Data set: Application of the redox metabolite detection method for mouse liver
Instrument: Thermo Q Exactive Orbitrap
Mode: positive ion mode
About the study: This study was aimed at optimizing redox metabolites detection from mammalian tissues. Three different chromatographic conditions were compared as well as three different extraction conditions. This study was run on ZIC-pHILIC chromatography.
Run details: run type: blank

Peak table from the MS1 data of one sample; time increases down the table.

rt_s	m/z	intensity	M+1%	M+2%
913	142.948	2.1e4	-	-
913	200.128	1.9e4	-	-
913	309.227	1.9e4	-	-
913	194.175	1.9e4	-	-
913	556.441	1.7e4	-	-
913	358.979	1.6e4	-	-
913	96.044	1.3e4	-	-
913	213.185	1.2e4	-	-
915	326.146	2.1e4	-	-
915	163.112	1.7e4	-	-
915	182.024	1.3e4	-	-
916	217.107	2.4e4	-	-
916	125.038	2.3e4	-	-
916	499.205	2.3e4	-	-
916	550.217	2.2e4	-	-
916	203.143	1.9e4	-	-
916	332.162	1.8e4	-	-
918	179.128	2.1e4	-	-
918	210.112	2.0e4	-	-
918	121.101	1.9e4	-	-
918	155.070	1.7e4	-	-
919	126.091	1.8e4	-	-
919	202.917	1.4e4	-	-
919	453.902	1.2e4	-	-
919	173.081	1.2e4	-	-
921	155.982	2.1e4	-	-
921	277.179	1.8e4	-	-
921	279.180	1.8e4	-	-
921	129.957	1.4e4	-	-
922	155.047	1.8e4	-	-
922	251.978	1.6e4	-	-
922	172.141	1.6e4	-	-
922	88.112	1.3e4	-	-
924	375.902	1.7e4	-	-
924	164.921	1.6e4	-	-
924	159.157	1.6e4	-	-
924	255.232	1.5e4	-	-
924	196.126	1.2e4	-	-
925	448.290	2.5e4	-	-
925	158.081	1.6e4	-	-
925	448.349	1.5e4	-	-
927	72.081	2.6e4	-	-
927	400.856	2.2e4	-	-
927	116.016	1.7e4	-	-
927	163.112	1.7e4	-	-
927	200.128	1.7e4	-	-
927	184.133	1.6e4	-	-
928	184.920	2.0e4	-	-
928	137.025	1.7e4	-	-
928	359.922	1.5e4	-	-
930	375.925	1.9e4	-	-
930	760.218	1.6e4	-	-
930	539.162	1.6e4	-	-
930	342.861	1.5e4	-	-
930	665.465	1.3e4	-	-
931	151.075	1.9e4	-	-
931	556.441	1.7e4	-	-
933	137.071	1.7e4	-	-
933	162.100	1.7e4	-	-
933	120.089	1.6e4	-	-
933	202.144	1.6e4	-	-
933	121.086	1.5e4	-	-
934	165.091	2.0e4	-	-
934	300.904	1.6e4	-	-
934	221.074	1.5e4	-	-
934	256.175	1.4e4	-	-
934	138.066	1.2e4	-	-
936	159.138	2.1e4	-	-
936	832.239	1.7e4	-	-
936	204.123	1.3e4	-	-
936	297.058	1.3e4	-	-
936	146.081	1.3e4	-	-
937	194.175	2.1e4	-	-
937	125.060	2.0e4	-	-
937	145.122	1.8e4	-	-
937	460.269	1.5e4	-	-
937	400.350	1.3e4	-	-
939	223.096	2.4e4	-	-
939	175.112	2.2e4	-	-
939	314.147	2.2e4	-	-
939	195.138	2.1e4	-	-
939	177.976	1.6e4	-	-
939	262.165	1.6e4	-	-
940	309.227	2.0e4	-	-
940	413.884	1.8e4	-	-
940	208.939	1.7e4	-	-
940	278.903	1.6e4	-	-
942	223.169	2.0e4	-	-
942	230.140	1.8e4	-	-
942	124.097	1.5e4	-	-
942	300.897	1.4e4	-	-
943	499.205	2.2e4	-	-
943	539.163	2.1e4	-	-
943	254.175	1.8e4	-	-
943	182.009	1.7e4	-	-
943	358.980	1.5e4	-	-
943	422.337	1.5e4	-	-
945	322.910	2.4e4	-	-
945	215.164	2.3e4	-	-
945	156.991	2.0e4	-	-
945	116.016	1.6e4	-	-
945	153.066	1.6e4	-	-
945	304.899	1.6e4	-	-
945	141.139	1.6e4	-	-
946	293.174	1.9e4	-	-
946	150.091	1.8e4	-	-
946	129.091	1.7e4	-	-
948	180.102	1.9e4	-	-
948	235.154	1.7e4	-	-
948	133.101	1.5e4	-	-
948	312.899	1.5e4	-	-
948	182.165	1.3e4	-	-
949	380.337	2.0e4	-	-
949	260.149	1.1e4	-	-
951	125.038	2.1e4	-	-
951	302.868	1.9e4	-	-
951	332.162	1.7e4	-	-
951	552.292	1.3e4	-	-
952	572.488	2.0e4	-	-
952	165.091	1.6e4	-	-
952	448.349	1.4e4	-	-
952	344.227	1.4e4	-	-
954	400.856	2.4e4	-	-
954	177.112	2.1e4	-	-
957	125.038	2.1e4	-	-
957	570.457	2.0e4	-	-
957	187.097	1.9e4	-	-
957	141.066	1.5e4	-	-
957	107.086	1.3e4	-	-
957	220.199	1.3e4	-	-
958	160.120	1.4e4	-	-
958	224.185	1.2e4	-	-
960	314.146	2.2e4	-	-
960	417.237	1.4e4	-	-
960	188.942	1.3e4	-	-
961	213.185	2.3e4	-	-
961	121.101	1.5e4	-	-
961	178.903	1.5e4	-	-
961	221.117	1.3e4	-	-
961	185.092	1.3e4	-	-
961	283.225	1.1e4	-	-
963	326.146	2.3e4	-	-
963	339.131	2.0e4	-	-
963	251.070	1.9e4	-	-
963	221.138	1.7e4	-	-
963	203.223	1.5e4	-	-
963	108.044	1.5e4	-	-
963	136.112	1.4e4	-	-
963	170.093	1.2e4	-	-
964	221.074	1.9e4	-	-
964	180.102	1.7e4	-	-
964	760.219	1.4e4	-	-
964	337.940	1.4e4	-	-
964	180.940	1.3e4	-	-
966	239.128	2.6e4	-	-
966	137.096	2.4e4	-	-
966	125.037	2.0e4	-	-
966	140.107	1.8e4	-	-
966	173.201	1.7e4	-	-
966	133.101	1.7e4	-	-
966	300.897	1.7e4	-	-
966	173.081	1.6e4	-	-
967	160.181	2.4e4	-	-
967	167.154	2.2e4	-	-
967	444.331	2.2e4	-	-
967	156.077	1.8e4	-	-
967	144.102	1.6e4	-	-
967	359.922	1.2e4	-	-
969	212.164	2.4e4	-	-
969	154.123	1.8e4	-	-
969	87.044	1.7e4	-	-
969	129.957	1.1e4	-	-
970	413.884	2.6e4	-	-
970	145.122	2.2e4	-	-
970	184.133	2.1e4	-	-
970	362.210	1.8e4	-	-
970	164.128	1.7e4	-	-
970	449.366	1.7e4	-	-
970	127.087	1.6e4	-	-
970	223.169	1.5e4	-	-
970	155.154	1.3e4	-	-
970	422.337	1.3e4	-	-
972	227.200	1.7e4	-	-
972	227.128	1.7e4	-	-
972	120.089	1.5e4	-	-
972	686.200	1.5e4	-	-
972	112.076	1.5e4	-	-
972	193.122	1.4e4	-	-
973	75.094	2.2e4	-	-
973	121.076	1.8e4	-	-
973	155.982	1.7e4	-	-
973	614.483	1.3e4	-	-
975	194.154	2.3e4	-	-
975	170.154	2.0e4	-	-
975	125.107	1.9e4	-	-
975	336.310	1.7e4	-	-
975	415.042	1.7e4	-	-
975	476.198	1.6e4	-	-
975	211.096	1.6e4	-	-
975	99.055	1.4e4	-	-
